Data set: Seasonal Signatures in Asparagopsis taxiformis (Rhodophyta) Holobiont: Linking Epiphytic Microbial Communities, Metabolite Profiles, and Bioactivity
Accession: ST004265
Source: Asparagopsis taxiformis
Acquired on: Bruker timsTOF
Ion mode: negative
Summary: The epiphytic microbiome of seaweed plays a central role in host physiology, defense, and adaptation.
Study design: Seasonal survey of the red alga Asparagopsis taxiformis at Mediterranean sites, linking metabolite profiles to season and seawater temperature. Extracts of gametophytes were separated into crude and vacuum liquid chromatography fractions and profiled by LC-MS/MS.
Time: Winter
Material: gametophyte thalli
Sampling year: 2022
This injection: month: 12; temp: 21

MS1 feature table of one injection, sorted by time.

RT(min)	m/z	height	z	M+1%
11.66	234.9207	2.1e3	-	-
11.67	376.8564	5.2e3	1	29
11.67	239.9120	3.0e3	-	-
11.67	320.8813	2.1e3	-	-
11.67	290.9042	1.6e3	-	-
11.69	318.8855	5.0e3	-	-
11.69	240.9085	4.3e3	-	-
11.69	134.8948	4.2e3	-	-
11.69	180.9408	3.1e3	-	-
11.69	298.8795	2.1e3	-	-
11.69	334.8525	1.9e3	-	-
11.69	384.8357	1.7e3	-	-
11.69	300.8754	1.5e3	-	-
11.71	336.8511	2.2e3	-	-
11.71	380.8484	1.6e3	-	-
11.71	382.8407	1.4e3	-	-
11.71	254.9272	1.3e3	-	-
11.71	381.0141	1.3e3	-	-
11.73	178.9453	5.2e3	-	-
11.73	276.8752	2.6e3	-	-
11.73	314.8941	2.3e3	-	-
11.73	158.9392	2.2e3	-	-
11.73	525.2112	1.4e3	-	-
11.74	100.9680	2.5e3	-	-
11.74	138.8754	2.4e3	-	-
11.74	198.8952	1.3e3	-	-
11.78	119.9473	2.0e3	-	-
11.79	136.8777	2.0e3	-	-
11.79	156.9552	1.5e3	-	-
11.85	304.8585	1.4e3	-	-
11.87	246.8984	5.0e3	-	-
11.87	286.8912	4.2e3	-	-
11.87	180.9267	2.4e3	-	-
11.87	680.6204	2.1e3	-	-
11.87	354.8601	2.1e3	-	-
11.87	410.8235	1.3e3	-	-
11.87	182.8252	1.1e3	-	-
11.88	116.9725	2.4e3	-	-
11.88	134.9732	2.2e3	-	-
11.88	288.8883	1.6e3	-	-
11.88	368.8371	1.6e3	-	-
11.90	248.8959	1.9e3	-	-
11.92	352.8629	5.6e3	-	-
11.92	118.9519	5.3e3	-	-
11.92	458.8281	2.7e3	-	-
11.92	498.8208	1.6e3	-	-
11.94	120.9491	1.8e3	-	-
11.96	556.8006	1.8e3	-	-
11.98	392.8563	3.9e3	-	-
11.98	428.8524	1.3e3	-	-
12.00	164.8988	1.8e3	-	-
12.00	240.8713	1.3e3	-	-
12.02	758.7529	1.7e3	-	-
12.05	114.9347	2.8e3	-	-
12.05	840.7000	2.2e3	-	-
12.07	310.8785	4.0e3	-	-
12.07	930.6908	2.9e3	-	-
12.07	351.8912	2.0e3	-	-
12.07	474.8486	1.7e3	-	-
12.07	145.9708	1.5e3	-	-
12.09	381.8762	2.1e3	-	-
12.09	162.9009	1.6e3	-	-
12.09	601.7984	1.2e3	-	-
12.11	562.8007	2.5e3	-	-
12.11	646.7875	2.2e3	-	-
12.11	216.9346	2.0e3	-	-
12.11	362.8907	1.9e3	-	-
12.11	652.7896	1.8e3	-	-
12.11	534.8198	1.8e3	-	-
12.11	361.8835	1.6e3	-	-
12.11	256.9276	1.4e3	-	-
12.11	602.7933	1.1e3	-	-
12.13	559.8161	3.8e3	-	-
12.13	401.8711	3.1e3	-	-
12.13	738.7582	2.2e3	-	-
12.13	852.7166	1.7e3	-	-
12.13	648.7687	1.6e3	-	-
12.13	864.7166	1.2e3	-	-
12.15	632.7946	4.6e3	-	-
12.15	685.7771	3.1e3	-	-
12.15	244.9063	3.1e3	-	-
12.15	771.7439	2.3e3	-	-
12.15	626.7916	2.2e3	-	-
12.15	679.7726	1.8e3	-	-
12.15	322.8980	1.7e3	-	-
12.15	608.7917	1.1e3	-	-
12.17	408.8561	4.7e3	-	-
12.17	665.7806	4.6e3	-	-
12.17	140.9784	3.7e3	-	-
12.17	384.8769	3.7e3	-	-
12.17	355.8741	3.0e3	-	-
12.17	428.8585	2.8e3	-	-
12.17	726.7493	2.2e3	-	-
12.17	732.7559	2.0e3	-	-
12.17	573.8107	1.8e3	-	-
12.17	734.7353	1.7e3	-	-
12.17	520.8285	1.7e3	-	-
12.17	295.9073	1.6e3	-	-
12.17	567.8026	1.5e3	-	-
12.17	779.7313	1.4e3	-	-
12.17	796.7240	1.3e3	-	-
12.17	799.7284	1.2e3	-	-
12.17	378.8838	1.1e3	-	-
12.19	718.7623	5.9e3	-	-
12.19	416.8425	5.5e3	-	-
12.19	162.9603	4.2e3	-	-
12.19	375.8705	4.2e3	-	-
12.19	416.8999	3.4e3	-	-
12.19	628.7718	2.6e3	-	-
12.19	693.7640	2.0e3	-	-
12.19	746.7476	2.0e3	-	-
12.19	593.8077	1.8e3	-	-
12.19	576.8065	1.6e3	-	-
12.19	791.7418	1.6e3	-	-
12.19	414.8657	1.6e3	-	-
12.19	740.7426	1.4e3	-	-
12.19	609.7915	1.3e3	-	-
12.20	579.8128	5.1e3	1	42
12.20	141.0171	5.0e3	-	-
12.20	546.8257	4.9e3	-	-
12.20	376.9071	3.8e3	-	-
12.20	640.7828	3.7e3	-	-
12.20	540.8224	2.7e3	-	-
12.20	470.8418	2.1e3	-	-
12.20	482.8719	1.9e3	-	-
12.20	694.7616	1.7e3	-	-
12.20	526.8307	1.3e3	-	-
12.20	303.9097	1.2e3	-	-
12.22	310.9357	2.9e3	-	-
12.22	587.8000	2.8e3	-	-
12.22	195.9061	2.5e3	-	-
12.22	246.9429	2.2e3	-	-
12.22	401.3712	1.8e3	-	-
12.22	160.9498	1.8e3	-	-
12.22	178.9633	1.7e3	-	-
12.22	596.7862	1.5e3	-	-
12.22	690.7621	1.5e3	-	-
12.22	184.9682	1.4e3	-	-
12.22	368.3856	1.2e3	-	-
12.24	434.8548	3.6e3	-	-
12.24	662.7712	1.5e3	-	-
12.24	629.7891	1.5e3	-	-
12.24	668.7705	1.3e3	-	-
12.26	456.8354	4.4e3	-	-
12.26	620.7857	2.9e3	-	-
12.26	673.7673	2.6e3	-	-
12.26	166.9576	2.0e3	-	-
12.26	176.8957	1.9e3	-	-
12.27	350.8707	5.0e3	-	-
12.27	417.8613	3.7e3	-	-
12.27	522.8068	2.7e3	-	-
12.27	641.7799	2.0e3	-	-
12.27	118.9271	1.6e3	-	-
12.29	373.8858	2.2e3	-	-
12.29	376.8676	1.7e3	-	-
12.29	331.8948	1.4e3	-	-
12.29	555.8100	1.4e3	-	-
12.31	743.7434	1.2e3	-	-
12.32	638.7733	1.5e3	-	-
12.32	295.9073	1.3e3	-	-
12.34	364.8764	2.7e3	-	-
12.34	425.8492	2.1e3	-	-
12.34	328.8902	1.9e3	-	-
12.34	670.7581	1.8e3	-	-
12.34	588.7961	1.5e3	-	-
12.34	372.8660	1.2e3	-	-
12.36	272.8837	2.2e3	-	-
12.38	368.8846	2.0e3	-	-
12.38	476.8370	1.6e3	-	-
12.38	478.8308	1.2e3	-	-
12.39	117.9287	5.3e3	-	-
12.39	523.8220	1.5e3	-	-
12.39	482.8300	1.2e3	-	-
12.41	244.8752	1.8e3	-	-
12.43	396.8620	1.8e3	-	-
12.43	402.8706	1.7e3	-	-
12.43	564.7932	1.7e3	-	-
12.43	500.8164	1.6e3	-	-
12.43	311.8937	1.3e3	-	-
12.44	204.9710	1.9e3	-	-
12.50	436.8440	2.9e3	-	-
12.50	450.8387	2.0e3	-	-
12.50	397.8603	1.8e3	-	-
12.50	344.8784	1.7e3	-	-
12.51	270.9429	2.6e3	-	-
12.53	381.8721	1.6e3	-	-
12.55	393.8572	1.4e3	-	-
12.58	370.8731	2.6e3	-	-
12.58	304.9015	1.7e3	-	-
12.58	426.8420	1.4e3	-	-
12.58	452.8196	1.3e3	-	-
12.58	446.8399	1.2e3	-	-
12.60	264.9088	3.0e3	-	-
12.63	154.9476	1.7e3	-	-
12.72	330.8801	1.9e3	-	-
12.72	450.8405	1.1e3	-	-
12.77	224.9163	2.6e3	-	-
12.79	142.9964	1.7e3	-	-
12.86	260.8928	1.6e3	-	-
12.92	718.3152	1.5e3	-	-
